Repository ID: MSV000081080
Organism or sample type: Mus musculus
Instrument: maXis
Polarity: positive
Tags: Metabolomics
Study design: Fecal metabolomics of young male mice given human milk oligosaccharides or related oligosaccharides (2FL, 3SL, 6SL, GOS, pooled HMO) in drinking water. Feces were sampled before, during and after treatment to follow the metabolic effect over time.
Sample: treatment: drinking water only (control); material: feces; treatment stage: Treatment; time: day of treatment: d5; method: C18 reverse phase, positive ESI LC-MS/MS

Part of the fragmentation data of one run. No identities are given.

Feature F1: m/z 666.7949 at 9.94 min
108.0841 629
115.0750 665
117.0901 999
133.0851 391
175.1325 663
177.1129 366
233.1748 439
389.2502 951
391.2272 487
439.2776 426
447.2898 781
449.2730 450
468.2962 378
497.3178 432
505.3329 684
507.3130 338
551.3396 359
563.3757 621

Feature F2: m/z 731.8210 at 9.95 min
115.0748 28
117.0904 62
133.0858 55
177.1124 29
233.1732 24
361.2166 25
391.2278 32
410.2512 24
419.2593 41
446.2831 43
463.2876 24
475.3014 28
490.3170 29
507.3067 35
519.3260 27
565.3495 27
651.4213 27
731.8179 999

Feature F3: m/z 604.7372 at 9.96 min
99.0793 41
115.0729 38
117.0893 46
175.1330 38
331.2081 31
389.2455 63
390.2499 37
433.2787 44
447.2902 32
460.2961 45
467.3069 33
490.3069 31
491.3187 33
505.3303 63
547.3605 31
549.3679 52
563.3720 42
604.7365 999

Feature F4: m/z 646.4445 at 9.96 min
115.0728 412
117.0900 999
175.1319 579
347.2007 456
351.2236 408
380.2427 540
388.2404 443
389.2482 782
405.2442 691
417.2629 543
438.2834 454
446.2809 517
447.2895 742
463.2826 442
475.3009 414
475.8038 483
504.3216 493
505.3332 481

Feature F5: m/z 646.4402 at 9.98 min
117.0901 771
175.1323 603
313.1951 437
331.2055 462
347.2010 432
359.2188 430
388.2381 575
389.2484 717
405.2414 900
409.2628 513
417.2612 856
446.2805 532
447.2872 999
463.2852 567
475.3025 692
504.3195 613
505.3305 565
621.4100 444

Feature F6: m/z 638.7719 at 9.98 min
99.0777 359
108.0845 751
115.0742 575
117.0903 999
157.1207 460
175.1323 742
233.1724 412
313.1945 341
331.2046 377
347.2002 386
361.2185 345
389.2466 524
405.2422 366
447.2899 714
463.2820 310
505.3294 603
563.3719 425
621.4100 361

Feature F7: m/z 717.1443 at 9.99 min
87.0432 28
89.0578 27
108.0845 38
115.0743 25
117.0900 45
133.0837 44
157.1214 22
175.1311 45
233.1728 42
313.1925 22
391.2249 23
395.2427 28
410.2544 29
419.2528 25
429.2820 22
433.2733 27
651.4181 29
717.1390 999

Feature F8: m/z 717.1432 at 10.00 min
87.0424 23
115.0732 36
117.0896 70
133.0843 34
157.1201 37
175.1312 34
233.1707 23
313.1952 21
374.2270 19
419.2597 25
424.2655 24
447.2857 30
453.2830 24
482.3050 25
505.3318 27
519.3262 22
563.3720 20
717.1395 999

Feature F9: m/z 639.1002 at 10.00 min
108.0842 77
115.0747 58
117.0894 100
157.1208 49
175.1314 64
233.1737 41
331.2050 47
361.2180 47
389.2474 86
405.2411 44
419.2563 43
424.2705 38
447.2863 83
463.2848 45
505.3291 62
563.3724 45
621.4120 47
639.0908 999

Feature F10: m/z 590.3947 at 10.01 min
87.0423 27
108.0830 29
117.0891 85
175.1320 26
233.1724 22
313.1934 52
331.2059 27
351.2248 29
389.2470 85
438.7804 27
439.2856 23
447.2905 61
496.3271 27
505.3301 77
525.3447 51
549.3580 22
563.3674 32
590.3925 999

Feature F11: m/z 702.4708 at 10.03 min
87.0426 46
99.0786 45
108.0840 38
115.0746 38
117.0902 48
133.0855 23
157.1217 41
175.1314 64
233.1737 41
347.1991 23
391.2289 23
405.2383 35
419.2581 27
424.2634 23
447.2907 25
453.2925 23
563.3690 27
702.4654 999

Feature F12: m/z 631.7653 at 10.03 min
117.0893 507
175.1309 600
313.1981 334
361.2172 470
366.2279 519
375.2308 340
380.2412 364
389.2492 514
419.2580 548
424.2692 557
438.2844 451
447.2885 999
453.2887 699
453.7882 485
477.2984 450
482.3111 503
505.3286 407
593.3835 398

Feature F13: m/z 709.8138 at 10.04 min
115.0751 584
117.0895 999
133.0849 711
157.1204 492
175.1312 748
186.1219 483
233.1718 693
363.1968 643
389.2459 613
396.2385 592
421.2374 693
425.2574 769
433.2728 458
447.2875 731
454.2771 534
483.2990 760
505.3299 589
541.3386 506

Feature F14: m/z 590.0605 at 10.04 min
99.0801 34
115.0739 32
117.0904 56
157.1001 35
175.1352 37
313.1997 35
342.2195 58
351.7240 32
389.2501 80
390.2517 40
409.2651 49
438.2769 44
447.2890 66
467.3114 33
505.3251 92
554.3720 34
563.3741 59
590.0585 999

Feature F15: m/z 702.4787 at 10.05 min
99.0803 18
108.0865 26
115.0753 20
117.0912 71
175.1343 48
233.1756 24
375.2360 19
389.2536 34
432.2707 25
438.2869 18
447.2948 47
490.3134 18
505.3336 32
537.3223 19
563.3757 18
621.4217 24
679.4622 23
702.4742 999

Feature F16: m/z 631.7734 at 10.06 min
117.0904 889
175.1335 398
361.2216 583
366.2282 477
389.2527 836
395.2519 679
409.2677 486
419.2649 500
424.2742 724
424.7731 361
438.2916 579
447.2940 999
453.2968 537
477.3035 380
482.3194 503
482.8192 350
505.3380 639
511.3334 393

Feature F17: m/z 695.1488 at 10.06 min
117.0914 999
151.0853 493
175.1336 948
374.2290 512
377.2167 681
380.2467 540
389.2540 582
403.2497 573
432.2687 975
433.2769 510
435.2557 618
438.2865 694
447.2961 726
461.2918 740
490.3122 735
519.3320 656
548.3525 585
551.3436 505

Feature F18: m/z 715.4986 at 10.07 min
99.0798 491
117.0910 999
175.1328 483
177.1115 559
305.1608 406
367.2201 426
389.2532 667
409.2706 588
447.2942 872
454.2831 544
483.3058 522
505.3384 898
563.3794 739
621.4225 654
679.4647 502
711.8022 494
712.1399 434
712.4696 733

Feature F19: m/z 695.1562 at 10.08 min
115.0769 554
117.0926 999
133.0886 445
151.0864 460
175.1362 632
186.1273 447
319.1771 505
377.2209 489
389.2554 864
403.2555 701
432.2778 723
433.2821 499
435.2656 468
438.2940 460
447.3005 743
461.2969 753
505.3427 691
519.3387 443

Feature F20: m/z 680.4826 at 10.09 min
115.0762 580
117.0934 999
175.1369 813
233.1777 567
381.2429 822
389.2582 906
391.2369 803
409.2753 597
410.2685 697
424.2798 567
431.2814 573
439.2848 744
446.2948 693
447.3012 739
468.3083 965
468.8076 558
505.3447 653
526.3489 560

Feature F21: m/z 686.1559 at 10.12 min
108.0869 421
115.0777 396
117.0930 891
175.1361 603
233.1784 400
333.1944 401
389.2557 518
409.2726 367
438.2947 461
439.2833 421
447.3006 999
449.2778 337
497.3277 375
505.3441 531
563.3879 428
621.4284 480
679.4693 361
681.4484 396

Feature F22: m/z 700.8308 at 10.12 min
115.0767 423
117.0923 816
157.1276 494
175.1374 453
186.1277 565
233.1808 461
389.2567 594
409.2733 407
447.3011 999
461.3008 541
505.3417 734
563.3847 942
609.3932 547
621.4308 671
667.4369 557
679.4736 612
697.1345 703
697.4711 537

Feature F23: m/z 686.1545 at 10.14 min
115.0761 613
117.0931 985
133.0868 508
175.1359 541
233.1798 597
381.2404 558
389.2577 657
438.2934 538
439.2841 627
447.2990 999
449.2816 611
468.3031 596
497.3274 470
505.3444 799
563.3840 763
565.3683 465
621.4296 560
681.4523 722

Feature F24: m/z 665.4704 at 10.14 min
117.0929 999
175.1371 523
347.2090 532
359.2259 514
380.2499 490
388.2511 592
389.2570 606
405.2540 484
409.2733 533
417.2701 554
419.2663 555
438.2937 475
446.2911 479
447.3002 815
475.3141 598
505.3410 655
563.3827 510
637.4225 480

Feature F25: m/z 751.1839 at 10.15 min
99.0825 25
108.0887 26
115.0762 30
117.0934 63
157.1253 30
175.1357 36
313.2079 23
363.2112 30
409.2674 24
439.2841 21
446.2882 21
447.2872 21
505.3370 30
511.8416 22
512.3365 21
665.4525 28
666.4482 25
751.1807 999

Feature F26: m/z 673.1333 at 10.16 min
99.0812 18
108.0864 25
115.0776 19
117.0926 27
175.1356 31
233.1785 24
331.2144 20
388.2478 26
389.2565 23
391.2327 19
409.2710 23
417.2668 22
447.2992 43
475.3120 22
505.3408 39
563.3849 22
621.4254 27
673.1302 999

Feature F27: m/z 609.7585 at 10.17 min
117.0932 86
157.1248 36
175.1345 29
233.1783 29
313.2008 31
331.2132 42
351.2301 30
380.2479 27
389.2589 63
429.2879 32
438.7921 39
447.2970 85
467.3155 28
487.3274 33
505.3419 57
506.3419 28
563.3849 57
609.7547 999

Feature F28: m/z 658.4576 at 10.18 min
99.0808 36
108.0861 60
115.0760 41
117.0922 77
175.1340 62
233.1775 55
331.2128 40
347.2088 36
361.2250 46
389.2539 64
405.2509 50
447.2960 69
463.2906 46
482.3215 36
505.3373 47
563.3808 50
621.4195 34
658.4504 999

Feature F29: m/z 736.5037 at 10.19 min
108.0869 27
115.0768 35
117.0917 55
133.0883 34
157.1250 25
175.1339 23
233.1772 25
410.2578 25
424.2728 27
447.2962 35
461.2961 31
468.2977 36
497.3242 26
505.3341 26
595.3687 24
679.4627 24
682.4642 23
736.5008 999

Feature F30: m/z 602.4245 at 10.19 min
117.0920 556
175.1344 208
331.2118 179
351.2284 219
380.2503 462
380.7514 234
389.2574 597
390.2570 213
409.2704 456
409.7702 296
438.2924 495
447.2961 999
467.3105 481
496.3315 324
496.8340 183
505.3414 342
525.3557 181
563.3826 261

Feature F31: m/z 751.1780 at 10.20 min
99.0802 31
117.0928 62
133.0877 39
175.1325 26
313.2030 30
349.1865 25
389.2474 37
418.2561 32
419.2579 25
438.2924 26
447.2890 57
476.2992 29
505.3321 56
563.3752 40
621.4186 32
679.4615 35
737.5093 53
751.1771 999

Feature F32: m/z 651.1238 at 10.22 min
117.0916 859
361.2247 624
366.2346 615
389.2544 904
395.2556 781
395.7549 521
409.2693 717
419.2655 819
424.2765 727
438.2917 792
447.2979 841
453.2950 999
477.3052 842
482.3181 509
482.8185 510
505.3416 624
511.3398 645
535.3526 591

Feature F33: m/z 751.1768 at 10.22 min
117.0920 55
144.0757 30
349.1858 53
389.2488 61
418.2566 38
433.2811 33
447.2947 76
460.3048 32
505.3326 71
523.3171 30
534.3462 41
534.8409 39
563.3701 43
621.4176 51
665.4493 35
679.4595 41
737.5110 36
751.1766 999

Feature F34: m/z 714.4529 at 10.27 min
115.0688 467
117.0848 900
175.1232 530
374.2052 640
377.1933 492
380.2242 503
389.2302 624
403.2274 465
403.7279 645
409.2408 700
432.2453 999
435.2341 540
447.2664 639
461.2624 740
490.2853 734
505.3048 578
519.3009 599
658.4050 485

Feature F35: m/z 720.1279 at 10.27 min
117.0854 999
133.0778 631
175.1243 486
389.2307 734
403.7255 516
409.2459 450
432.2477 497
438.2608 662
447.2689 777
448.2759 444
461.2663 651
490.2844 607
505.3054 671
563.3467 803
621.3842 813
679.4230 851
716.4344 454
716.7675 665

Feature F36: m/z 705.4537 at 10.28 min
108.0788 588
115.0687 752
117.0836 999
133.0789 440
175.1243 605
233.1632 561
380.2231 343
389.2296 557
391.2120 469
447.2694 837
449.2517 413
460.2792 347
505.3082 970
555.3287 431
563.3445 460
565.3267 399
621.3842 652
679.4254 645

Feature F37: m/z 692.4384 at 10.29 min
87.0397 32
99.0742 45
108.0798 51
115.0685 46
117.0850 61
133.0788 35
157.1149 32
175.1250 43
375.2147 28
389.2316 48
391.2100 49
395.2304 28
447.2705 60
505.3082 44
525.3222 35
563.3524 36
621.3863 26
692.4316 999

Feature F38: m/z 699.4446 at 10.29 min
117.0851 684
133.0795 492
175.1245 511
313.1823 621
381.2154 486
389.2297 914
391.2063 562
402.2377 571
409.2419 623
439.2550 689
447.2676 999
449.2500 587
468.2793 664
468.7752 604
497.2955 596
497.7943 530
565.3311 519
681.4025 473

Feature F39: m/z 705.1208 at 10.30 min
117.0850 918
175.1236 701
331.1897 504
371.2179 450
389.2283 999
391.2118 439
405.2284 553
410.2376 563
447.2689 780
468.2696 548
496.2994 531
497.2890 459
505.3084 520
563.3469 636
621.3821 505
623.3631 469
679.4268 701
702.0958 703

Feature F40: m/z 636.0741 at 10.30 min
117.0842 969
175.1232 490
351.2056 502
373.2166 783
375.2164 724
380.2246 679
389.2302 756
402.2407 824
409.2461 696
431.2578 739
433.2534 734
438.2628 572
447.2686 999
460.2766 907
467.2811 656
489.2957 920
491.2921 502
505.3103 566

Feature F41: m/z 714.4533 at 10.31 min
117.0850 999
151.0764 639
175.1237 557
374.2091 480
377.1957 514
389.2279 695
403.2269 573
432.2477 524
432.7498 527
435.2335 506
447.2688 549
461.2675 639
490.2859 583
505.3079 620
519.3021 513
548.3245 480
606.8578 443
679.4275 430

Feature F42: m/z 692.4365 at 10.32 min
108.0795 36
115.0705 23
117.0858 29
175.1241 38
186.1154 26
233.1627 24
331.1932 23
347.1854 27
389.2319 34
409.2458 26
431.2492 22
438.2641 22
447.2699 49
453.2701 21
505.3102 30
563.3467 27
679.4262 22
692.4327 999

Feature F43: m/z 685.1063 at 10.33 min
115.0693 597
117.0840 820
175.1243 568
233.1630 659
347.1877 670
380.2260 553
388.2244 521
389.2312 708
405.2277 495
417.2433 878
438.2671 629
446.2615 804
447.2701 930
463.2646 557
475.2782 999
475.7796 650
505.3089 786
533.3214 534

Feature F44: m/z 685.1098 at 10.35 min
117.0863 801
175.1262 678
233.1660 542
347.1897 556
380.2289 631
388.2313 716
389.2352 693
405.2268 999
409.2460 629
417.2447 581
438.2678 624
446.2662 862
447.2738 944
463.2674 746
475.2842 661
505.3112 632
533.3232 861
563.3486 651

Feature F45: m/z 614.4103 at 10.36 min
79.0621 213
99.0748 255
108.0800 999
115.0699 381
117.0859 579
137.0997 185
157.1162 329
158.1181 175
175.1261 380
233.1642 301
255.1422 185
331.1964 286
389.2330 465
447.2722 607
448.2728 211
487.3057 168
505.3108 646
563.3496 383

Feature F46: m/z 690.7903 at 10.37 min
117.0866 744
133.0816 499
175.1270 612
331.1979 552
388.2279 474
389.2352 993
409.2506 565
417.2451 592
438.2690 628
446.2663 478
447.2740 999
467.2921 547
475.7914 460
504.3036 458
505.3146 882
563.3541 594
621.4017 857
679.4375 514

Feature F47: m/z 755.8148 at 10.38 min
108.0824 28
115.0682 32
117.0865 52
175.1263 25
177.1089 28
375.2148 23
389.2378 28
424.2497 30
431.2534 24
439.2604 24
447.2779 33
454.2623 33
467.2867 23
497.2982 23
621.3918 26
677.4297 26
679.4341 25
755.8137 999

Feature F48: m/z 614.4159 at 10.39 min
79.0642 340
87.0397 364
108.0810 999
115.0707 637
117.0876 898
137.1022 376
157.1175 820
175.1280 621
233.1662 822
313.1867 314
331.1974 309
371.2246 299
389.2353 605
447.2743 816
448.2763 442
505.3141 977
563.3583 533
564.3592 320

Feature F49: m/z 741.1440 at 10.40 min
87.0402 43
115.0723 26
117.0872 31
133.0805 21
166.1240 30
175.1285 29
438.2791 32
447.2780 35
461.2696 23
490.3005 29
493.2877 23
504.3102 32
505.3167 29
562.3451 26
563.3652 25
679.4418 21
709.4417 27
741.1427 999

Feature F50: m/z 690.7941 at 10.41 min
117.0877 999
359.2081 511
380.7327 510
389.2412 817
405.2318 762
409.2532 817
417.2528 546
429.2696 481
446.2702 471
447.2794 759
467.2898 518
475.2928 476
504.3081 625
505.3207 732
562.3492 470
563.3596 815
687.1110 559
687.7658 646

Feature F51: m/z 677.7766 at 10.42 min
117.0890 18
366.2208 20
389.2414 25
395.2419 21
409.2558 20
419.2512 20
424.2608 18
447.2799 28
453.2825 24
467.2987 17
477.2881 16
482.3020 15
505.3258 17
563.3658 19
569.3615 16
621.4036 29
651.4103 18
677.7755 999

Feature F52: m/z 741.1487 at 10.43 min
99.0808 21
117.0870 26
133.0823 21
175.1290 25
233.1700 24
389.2482 21
432.2576 26
435.2522 21
461.2786 38
461.7836 20
490.2980 23
491.3014 25
519.3241 28
548.3408 21
563.3589 23
692.7811 20
737.4814 21
741.1479 999

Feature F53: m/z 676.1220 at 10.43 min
117.0876 815
175.1274 614
186.1191 520
361.2086 565
380.2342 479
389.2434 843
395.2399 999
409.2544 796
424.2599 634
438.2787 467
447.2833 744
453.2829 552
467.2950 721
482.3017 486
505.3177 982
535.3325 549
563.3648 691
651.4130 686

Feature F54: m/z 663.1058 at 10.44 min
87.0444 25
108.0828 26
115.0719 32
117.0872 32
175.1279 28
233.1692 27
389.2400 49
402.2473 35
431.2676 24
433.2628 42
438.2759 43
447.2804 55
505.3202 32
547.3432 25
563.3665 44
607.3883 27
621.4008 33
663.0989 999

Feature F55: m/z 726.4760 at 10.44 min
87.0421 22
115.0730 28
117.0870 40
157.1194 28
233.1710 24
371.2369 24
375.2257 22
410.2517 21
419.2529 22
439.2623 24
449.2533 28
468.2827 27
482.3049 29
497.3072 27
540.3336 22
607.3904 24
679.4424 24
726.4728 999

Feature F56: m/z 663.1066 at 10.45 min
99.0783 25
108.0827 26
117.0891 36
375.2286 30
380.2355 23
389.2483 27
409.2586 29
433.2654 35
438.2783 25
447.2841 57
460.2900 25
489.3084 24
491.3058 29
492.3176 23
505.3250 38
563.3655 26
621.4051 44
663.1042 999

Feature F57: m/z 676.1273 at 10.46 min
117.0883 587
313.1927 460
386.2367 530
389.2429 891
409.2576 982
419.2546 763
424.2633 999
438.2829 613
447.2848 761
453.7834 456
467.2942 687
477.2964 477
505.3235 732
511.3272 971
563.3687 585
593.3699 647
621.4040 554
665.4370 817

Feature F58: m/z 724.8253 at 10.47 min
117.0903 409
175.1302 436
233.1708 395
381.2289 380
389.2399 640
409.2597 580
424.2661 368
433.2704 437
438.2762 467
438.7791 488
447.2867 999
497.3102 580
505.3237 488
526.3250 557
526.8312 510
563.3682 468
677.7762 448
679.4449 493

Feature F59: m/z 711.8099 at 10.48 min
108.0845 27
115.0755 23
117.0898 52
175.1318 31
375.2329 22
389.2450 38
429.2758 22
447.2880 32
453.2911 26
460.3031 27
475.8078 25
504.3250 24
563.3683 25
621.4118 27
662.7666 23
663.1078 26
679.4511 22
711.8078 999

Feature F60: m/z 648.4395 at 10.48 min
108.0845 68
115.0745 51
117.0896 70
175.1308 41
186.1230 31
331.2036 34
380.2404 31
389.2496 69
409.2621 68
429.2736 31
438.2838 38
447.2870 59
467.3080 40
495.8221 43
505.3328 65
563.3691 42
621.4129 49
648.4343 999

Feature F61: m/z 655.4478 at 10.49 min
117.0892 622
175.1306 573
331.2075 465
373.2348 680
375.2304 488
380.2408 612
389.2458 555
402.2549 582
409.2616 641
431.2742 999
433.2696 604
438.2798 643
447.2870 614
467.3012 882
489.3130 662
491.3135 473
496.3246 473
505.3259 493

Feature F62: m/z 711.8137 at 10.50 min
117.0901 40
175.1318 24
233.1714 20
313.1982 20
347.2033 18
389.2491 21
417.2631 22
438.2870 20
447.2929 30
475.3038 28
475.8088 19
505.3316 24
562.3597 17
563.3775 24
621.4139 33
663.4415 25
679.4595 19
711.8119 999

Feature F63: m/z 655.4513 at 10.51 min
117.0909 496
313.1970 532
373.2406 596
375.2367 459
380.2451 579
389.2478 629
402.2560 770
409.2643 481
431.2770 728
431.7795 411
433.2730 558
438.2866 504
447.2931 999
460.8021 441
489.3161 876
489.8202 410
518.3388 375
563.3707 386

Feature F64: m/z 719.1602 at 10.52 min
117.0901 593
175.1318 532
177.1134 542
233.1737 459
381.2321 529
409.2636 412
410.2532 563
431.2752 468
439.2776 999
468.2946 511
497.3169 555
497.8195 416
526.3345 820
563.3710 483
662.7805 629
663.1096 688
663.4446 482
679.4556 467

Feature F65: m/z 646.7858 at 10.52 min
117.0908 555
175.1316 556
186.1233 574
255.1544 353
331.2081 398
380.2435 533
380.7466 352
389.2490 759
409.2625 605
409.7667 421
438.2853 534
447.2906 999
467.3064 471
505.3329 582
525.3465 349
563.3757 688
621.4183 553
622.4222 327

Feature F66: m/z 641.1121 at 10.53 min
117.0913 739
175.1347 310
186.1231 290
313.1980 485
351.2225 303
371.2384 471
380.2439 485
389.2507 943
409.2657 922
438.2864 888
438.7902 275
447.2925 999
467.3065 916
496.3283 481
505.3330 614
525.3477 401
563.3721 456
621.4131 307

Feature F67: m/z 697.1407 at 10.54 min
108.0851 60
115.0753 52
117.0904 29
157.1236 27
175.1333 54
313.1984 41
389.2498 28
395.2510 32
438.2857 47
453.2999 27
482.3163 31
496.3237 28
505.3330 30
563.3748 37
621.4148 42
648.1056 36
648.7736 38
697.1370 999

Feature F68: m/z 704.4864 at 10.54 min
117.0912 895
133.0859 774
233.1754 767
388.2409 999
388.7411 646
405.2451 689
409.2669 774
417.2641 918
424.2684 875
433.2796 635
446.2831 728
446.7846 622
447.2914 895
463.2864 783
475.3022 637
533.3467 698
648.1009 732
648.7758 843

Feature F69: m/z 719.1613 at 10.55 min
117.0898 570
333.1881 529
381.2394 505
381.7320 432
409.2637 638
410.2571 594
438.2815 533
439.2761 466
447.2941 539
449.2750 438
467.3043 410
468.2965 577
648.4279 518
662.7822 641
663.1197 999
663.4502 451
679.4587 393
696.8014 743

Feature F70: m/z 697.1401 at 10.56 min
175.1310 21
361.2191 28
371.2405 21
389.2502 35
395.2510 33
395.7503 24
409.2667 23
409.7703 30
419.2601 24
438.2887 30
447.2900 24
453.2919 30
477.3063 24
505.3355 33
511.3314 29
621.4188 29
680.4625 22
697.1392 999

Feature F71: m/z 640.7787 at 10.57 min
117.0908 677
331.2094 364
351.2265 398
371.2397 387
380.2455 640
389.2488 999
409.2658 819
409.7681 450
438.2835 686
438.7881 595
447.2926 984
467.3085 614
467.8104 346
496.3260 397
505.3352 516
525.3486 328
563.3743 494
621.4164 382

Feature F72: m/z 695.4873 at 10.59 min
117.0911 610
157.1238 502
313.2010 559
395.2521 607
409.2670 643
419.2595 661
424.2734 626
447.2940 939
453.2914 618
467.3115 739
477.3021 693
482.3161 527
511.3357 571
563.3781 619
621.4205 531
648.1029 999
648.4433 840
679.4601 692

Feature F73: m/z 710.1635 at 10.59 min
117.0920 699
186.1244 699
380.2459 607
389.2505 553
405.2455 653
409.2676 659
417.2654 771
446.2881 999
447.2925 920
463.2921 787
467.3042 695
475.8052 833
504.3303 777
505.3377 620
521.3278 557
679.4576 683
680.4575 559
695.4601 643

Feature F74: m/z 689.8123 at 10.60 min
117.0914 475
172.1105 417
361.2228 482
389.2504 583
395.2503 482
419.2645 478
424.2719 734
431.2766 460
438.2882 483
438.7926 418
447.2915 474
453.2928 999
467.3088 447
477.3052 501
482.8155 421
505.3377 486
511.3336 490
554.3739 500
